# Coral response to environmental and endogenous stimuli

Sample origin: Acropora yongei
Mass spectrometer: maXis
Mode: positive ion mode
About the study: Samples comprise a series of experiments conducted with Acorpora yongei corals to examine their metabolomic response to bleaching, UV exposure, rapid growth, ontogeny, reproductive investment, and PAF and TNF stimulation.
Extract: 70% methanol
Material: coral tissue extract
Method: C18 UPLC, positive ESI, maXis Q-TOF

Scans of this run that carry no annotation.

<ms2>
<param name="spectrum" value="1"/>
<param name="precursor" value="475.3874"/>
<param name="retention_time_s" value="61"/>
<masses>133.0127 133.0509 149.0456 151.0284 161.0152 200.0669 202.0601 207.0329 207.0703 208.0690 210.0592 217.0680 223.0638 224.0638 225.0782 251.0864 319.2005 320.9986 321.8477 329.8407 336.3531 339.2170 354.8838 380.3966 387.8346 416.9078 429.2658 473.3206</masses>
<heights>0.282 0.211 0.334 0.156 0.152 0.220 0.211 0.244 0.635 0.239 0.145 0.206 1.000 0.220 0.318 0.142 0.211 0.149 0.149 0.156 0.173 0.154 0.149 0.166 0.147 0.142 0.163 0.474</heights>
</ms2>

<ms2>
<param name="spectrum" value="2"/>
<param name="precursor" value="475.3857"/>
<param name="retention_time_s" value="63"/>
<masses>133.0499 135.0424 149.0461 150.0482 168.0603 200.0571 207.0704 223.0624 224.0583 225.0817 226.0670 240.9266 268.1692 270.1135 278.8556 278.9121 312.9203 316.0720 329.9490 338.9347 372.9843 387.8775 390.1188 395.2534 413.2642 418.3229 448.7921 473.3202</masses>
<heights>0.273 0.226 0.730 0.167 0.287 0.308 1.000 0.962 0.566 0.223 0.176 0.191 0.161 0.185 0.155 0.182 0.152 0.161 0.176 0.217 0.194 0.170 0.179 0.161 0.273 0.164 0.152 0.299</heights>
</ms2>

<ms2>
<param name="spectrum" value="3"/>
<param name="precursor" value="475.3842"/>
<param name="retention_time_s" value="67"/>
<masses>133.0517 149.0446 150.0492 191.0436 200.0636 202.0622 203.0661 207.0708 208.0699 223.0654 224.0645 225.0682 226.0431 243.0722 258.9071 263.9332 283.8528 293.8370 294.9195 298.8732 354.9212 355.9568 357.9684 378.8223 379.3221 384.9390 392.4060 473.3161</masses>
<heights>0.309 0.586 0.235 0.156 0.230 0.167 0.135 1.000 0.263 0.705 0.481 0.230 0.165 0.163 0.156 0.151 0.146 0.119 0.151 0.137 0.123 0.121 0.133 0.140 0.128 0.128 0.126 0.177</heights>
</ms2>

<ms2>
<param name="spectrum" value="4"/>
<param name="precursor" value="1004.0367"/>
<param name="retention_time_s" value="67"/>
<masses>682.2512 727.8814 729.7511 736.8865 776.1524 781.2116 781.2505 781.4008 796.2518 799.1972 823.8296 831.6738 834.6207 844.7357 851.8536 904.5670 916.9934 941.4105 942.4183 944.0009 944.1725 944.5089 944.8269 944.9947 945.1207 946.0079 946.1732 948.4825</masses>
<heights>0.092 0.092 0.082 0.096 0.154 0.174 0.106 0.188 0.099 0.174 0.102 0.109 0.174 0.099 0.123 0.116 0.072 0.092 0.143 1.000 0.154 0.089 0.055 0.222 0.133 0.065 0.106 0.113</heights>
</ms2>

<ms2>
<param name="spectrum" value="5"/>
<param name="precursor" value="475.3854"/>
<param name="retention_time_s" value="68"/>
<masses>133.0527 149.0486 150.0497 151.0279 167.0738 199.0479 200.0684 200.9391 202.0640 207.0724 207.1103 208.0336 208.0709 209.0644 212.0252 223.0643 224.0675 225.0762 226.0778 230.9225 241.0721 282.9016 341.1516 348.8736 380.8277 393.8149 433.8509 473.3129</masses>
<heights>0.141 0.331 0.181 0.157 0.133 0.200 0.181 0.123 0.157 0.715 0.189 0.149 0.123 0.200 0.205 1.000 0.299 0.261 0.141 0.184 0.227 0.125 0.168 0.171 0.144 0.173 0.128 0.187</heights>
</ms2>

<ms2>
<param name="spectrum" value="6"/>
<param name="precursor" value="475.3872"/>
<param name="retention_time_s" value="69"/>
<masses>133.0514 149.0470 150.0500 153.8664 183.1714 200.0618 201.0633 202.0619 207.0726 208.0715 223.0645 224.0679 225.0796 239.9332 260.9189 269.1121 269.9158 296.2026 301.1496 312.8853 334.8948 350.8725 351.3685 355.3226 372.8693 380.9209 403.3264 473.3177</masses>
<heights>0.337 0.340 0.162 0.170 0.172 0.188 0.205 0.157 0.605 0.157 1.000 0.243 0.375 0.157 0.170 0.147 0.272 0.172 0.147 0.145 0.147 0.145 0.147 0.147 0.160 0.177 0.170 0.223</heights>
</ms2>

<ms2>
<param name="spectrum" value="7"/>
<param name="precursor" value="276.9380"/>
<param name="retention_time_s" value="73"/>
<masses>115.9694 116.9339 134.9447 135.9413 140.0040 140.9191 150.9941 151.0746 152.9543 152.9740 153.9157 153.9453 167.9107 179.0069 186.9288 187.1466 188.9013 193.0568 194.9056 211.8889 212.9054 216.9381 224.0309 229.8832 230.9344 233.9138 237.9243 241.9254</masses>
<heights>0.166 0.198 1.000 0.146 0.186 0.143 0.158 0.149 0.158 0.166 0.146 0.152 0.158 0.295 0.195 0.158 0.215 0.195 0.160 0.163 0.178 0.178 0.149 0.166 0.166 0.172 0.155 0.181</heights>
</ms2>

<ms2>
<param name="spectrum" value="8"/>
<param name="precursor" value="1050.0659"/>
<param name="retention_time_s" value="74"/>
<masses>129.0538 130.1591 570.8936 775.6755 799.1520 861.7390 891.7140 891.7972 893.0278 897.4461 904.7463 922.0081 943.9791 944.0255 1010.9595</masses>
<heights>1.000 0.087 0.093 0.106 0.174 0.117 0.095 0.079 0.095 0.114 0.117 0.098 0.120 0.049 0.057</heights>
</ms2>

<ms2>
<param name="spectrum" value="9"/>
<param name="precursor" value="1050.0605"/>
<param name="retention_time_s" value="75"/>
<masses>129.0535 130.0616 130.1592 140.9475 706.8010 900.7462 919.2245 943.6160 943.9998 1001.1439 1005.9673 1026.9812 1032.2047 1037.5121</masses>
<heights>1.000 0.181 0.127 0.102 0.070 0.092 0.127 0.133 0.108 0.273 0.149 0.054 0.130 0.054</heights>
</ms2>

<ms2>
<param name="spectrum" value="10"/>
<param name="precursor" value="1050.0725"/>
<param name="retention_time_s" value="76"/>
<masses>113.0202 129.0531 130.0593 762.2599 796.2631 865.8452 944.0135 945.0043 1005.9257 1008.6198</masses>
<heights>0.095 1.000 0.117 0.093 0.069 0.109 0.089 0.073 0.060 0.035</heights>
</ms2>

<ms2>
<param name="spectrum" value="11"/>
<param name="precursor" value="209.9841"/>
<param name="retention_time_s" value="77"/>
<masses>88.9553 97.9593 106.9630 115.9681 116.9314 122.0368 124.0058 124.9027 124.9494 124.9748 132.0779 133.9814 134.9413 138.9276 140.9606 142.9867 154.9545 158.9815 160.9078 163.9680 168.9258 174.9843 176.9853 178.9176 179.9134 186.9370 193.1288 194.9072</masses>
<heights>0.165 0.551 0.198 0.482 0.174 0.192 0.168 0.225 0.207 0.854 0.174 1.000 0.473 0.195 0.171 0.431 0.168 0.177 0.192 0.213 0.174 0.180 0.263 0.263 0.195 0.260 0.180 0.243</heights>
</ms2>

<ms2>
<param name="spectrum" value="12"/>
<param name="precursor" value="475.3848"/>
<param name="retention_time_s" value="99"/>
<masses>133.0525 149.0438 167.0531 170.0917 185.0453 200.0643 207.0329 207.0688 208.0702 209.0669 217.8750 223.0653 224.0645 225.0562 225.0781 241.0750 292.8928 299.2001 314.8773 340.9345 364.8160 370.8466 388.9288 389.3449 413.2778 414.2768 425.1441 473.3223</masses>
<heights>0.176 0.273 0.112 0.108 0.116 0.157 0.104 0.811 0.265 0.199 0.139 1.000 0.228 0.124 0.234 0.116 0.122 0.153 0.112 0.116 0.108 0.116 0.106 0.112 0.166 0.108 0.164 0.257</heights>
</ms2>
